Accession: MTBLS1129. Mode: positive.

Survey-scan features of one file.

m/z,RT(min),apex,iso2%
160.131,0.40,1.9e5,-
386.027,0.40,9.4e4,-
364.064,0.40,6.0e4,-
370.050,0.40,5.0e4,-
112.048,0.40,5.0e4,-
348.408,0.40,4.8e4,-
152.054,0.40,4.3e4,-
188.126,0.40,3.3e4,-
204.123,0.41,1.3e6,1
136.929,0.43,3.6e4,-
177.957,0.44,1.4e5,-
214.917,0.52,1.2e6,-
84.958,0.52,1.1e6,-
298.042,0.52,1.2e5,-
279.094,0.52,8.3e4,-
316.053,0.52,4.3e4,-
136.062,0.54,2.8e5,-
370.050,0.54,4.9e4,-
348.072,0.54,3.3e6,1
348.408,0.54,7.6e4,-
386.028,0.54,4.9e4,-
113.034,0.54,4.4e4,-
371.113,0.54,3.6e4,-
361.183,0.54,3.2e4,-
517.264,0.54,3.2e4,-
364.065,0.55,2.6e5,2
152.056,0.55,1.5e5,-
112.050,0.55,7.1e4,-
110.010,0.55,3.9e4,-
201.006,0.55,3.6e4,-
226.961,0.55,3.1e4,-
219.017,0.56,1.5e5,-
169.036,0.56,1.4e5,-
174.991,0.56,1.3e5,-
113.964,0.56,3.1e4,4
237.027,0.56,3.1e4,-
110.974,0.56,3.0e4,-
204.123,0.56,1.0e6,-
134.116,0.57,5.3e4,-
123.056,0.57,1.8e6,-
133.031,0.58,9.4e4,-
150.056,0.58,3.9e4,-
308.093,0.59,1.6e6,3
346.040,0.59,1.1e5,-
179.048,0.59,1.0e5,4
330.071,0.59,5.2e4,-
137.047,0.60,2.8e6,-
220.999,0.60,5.8e4,-
173.523,0.60,2.9e4,-
159.027,0.60,1.1e5,-
119.035,0.60,5.3e4,-
137.318,0.60,4.7e4,-
236.992,0.68,3.0e4,-
348.071,0.68,5.5e5,1
153.041,0.68,4.9e5,-
136.061,0.68,8.1e4,-
248.149,0.74,5.4e4,-
202.180,0.76,8.3e4,-
152.057,0.82,2.7e5,-
364.064,0.83,4.2e4,-
261.057,0.83,4.4e4,-
329.029,0.84,6.3e4,-
267.059,0.84,1.4e5,-
113.034,0.84,3.1e4,-
136.076,0.86,2.7e5,-
165.054,0.86,2.1e5,-
182.081,0.86,1.7e5,2
123.044,0.86,1.1e5,-
119.048,0.86,9.5e4,-
91.053,0.86,3.0e4,-
147.044,0.87,8.0e4,-
95.048,0.87,3.0e4,-
248.149,0.94,5.6e4,-
216.053,1.00,5.2e4,-
132.101,1.00,5.4e4,-
86.096,1.00,3.0e4,-
214.917,1.02,1.2e6,-
84.958,1.02,1.1e6,-
298.042,1.02,1.2e5,-
232.927,1.02,1.1e5,-
279.093,1.02,7.2e4,-
316.052,1.02,4.2e4,-
241.978,1.02,4.1e4,-
88.950,1.02,3.0e4,-
385.128,1.03,7.8e4,5
613.160,1.04,5.0e5,10
651.106,1.04,9.0e4,10
635.138,1.04,4.1e4,20
307.084,1.04,1.4e6,-
326.058,1.04,3.3e5,-
484.116,1.04,1.4e5,8
355.074,1.04,4.2e4,12
345.033,1.05,1.0e5,-
130.050,1.05,4.2e4,-
318.070,1.05,3.4e4,-
298.574,1.05,3.2e4,-
110.008,1.21,3.1e4,-
268.107,1.25,2.7e5,-
136.062,1.25,9.9e4,-
290.086,1.25,3.8e4,-
141.958,1.33,3.1e4,-
236.073,1.37,3.0e4,-
291.070,1.47,6.3e5,1
152.058,1.47,1.1e5,-
137.047,1.47,2.0e6,-
559.152,1.47,1.1e6,3
307.045,1.47,1.5e5,-
353.041,1.47,1.0e5,-
220.999,1.47,6.7e4,-
559.392,1.47,5.2e4,-
119.035,1.47,2.9e4,-
214.917,1.52,1.1e6,-
84.959,1.52,1.1e6,-
344.876,1.52,2.1e5,-
238.883,1.52,1.2e5,-
298.041,1.52,1.1e5,-
232.927,1.52,1.1e5,-
279.093,1.52,6.9e4,-
316.053,1.52,4.4e4,-
241.978,1.52,3.9e4,-
88.951,1.52,2.9e4,-
214.090,1.55,7.0e4,-
143.998,1.72,1.3e5,-
243.072,1.76,5.1e4,-
375.114,1.77,5.5e5,2
188.067,1.77,3.0e4,-
630.084,1.87,1.1e5,-
334.519,1.87,3.9e4,-
668.030,1.87,3.6e4,-
346.034,1.87,7.3e4,-
653.110,1.87,6.9e4,-
542.067,1.87,6.8e4,3
327.060,1.87,6.0e4,-
355.036,1.87,5.6e4,-
136.062,1.87,3.9e4,-
112.050,1.88,7.1e4,-
152.058,1.88,1.2e5,-
669.106,1.88,9.2e4,4
354.030,1.88,6.3e4,-
464.081,1.88,4.1e4,-
153.041,1.88,3.2e4,-
479.580,1.89,5.9e4,-
120.082,1.90,2.6e6,-
166.086,1.90,4.7e5,-
654.096,1.90,6.0e4,4
118.066,1.90,5.3e4,-
120.337,1.90,4.2e4,-
149.060,1.90,3.2e4,-
103.055,1.91,5.0e5,-
95.049,1.91,5.2e4,-
250.038,1.91,4.1e4,-
550.116,1.92,3.6e4,5
589.139,1.92,6.2e4,-
573.143,1.93,4.1e4,-
306.052,1.93,3.6e4,-
462.100,1.93,3.2e4,-
320.096,1.93,2.7e5,-
336.069,1.93,5.8e4,7
617.202,1.93,3.4e4,-
367.151,1.93,3.3e4,-
250.093,1.97,1.4e5,-
136.062,1.97,4.0e4,-
214.917,2.02,1.2e6,-
84.959,2.02,1.0e6,-
186.922,2.02,2.4e5,-
344.876,2.02,2.2e5,-
232.928,2.02,1.2e5,-
298.042,2.02,9.6e4,-
279.093,2.02,6.6e4,-
241.978,2.02,4.4e4,-
316.052,2.02,3.1e4,-
88.951,2.02,3.1e4,-
172.073,2.10,4.0e5,-
128.047,2.10,9.5e4,-
217.104,2.11,1.5e5,-
230.141,2.12,9.1e4,-
252.071,2.13,4.3e4,-
384.116,2.14,2.7e5,2
247.128,2.15,2.9e4,-
431.533,2.17,3.6e4,-
207.110,2.20,3.1e4,-
232.154,2.22,2.4e5,-
297.169,2.22,5.0e4,-
417.245,2.22,3.0e4,-
365.210,2.23,1.7e5,-
365.717,2.23,5.5e4,-
302.195,2.24,3.8e4,-
391.227,2.26,7.5e4,-
298.097,2.30,2.4e5,4
261.130,2.30,1.3e5,-
136.062,2.30,6.7e4,-
188.071,2.33,1.9e6,-
146.060,2.33,2.5e5,-
144.081,2.33,1.4e5,-
485.359,2.33,7.4e4,4
205.097,2.33,6.5e4,-
170.060,2.33,5.1e4,-
159.092,2.33,3.3e4,-
188.318,2.33,3.2e4,-
117.058,2.33,3.0e4,-
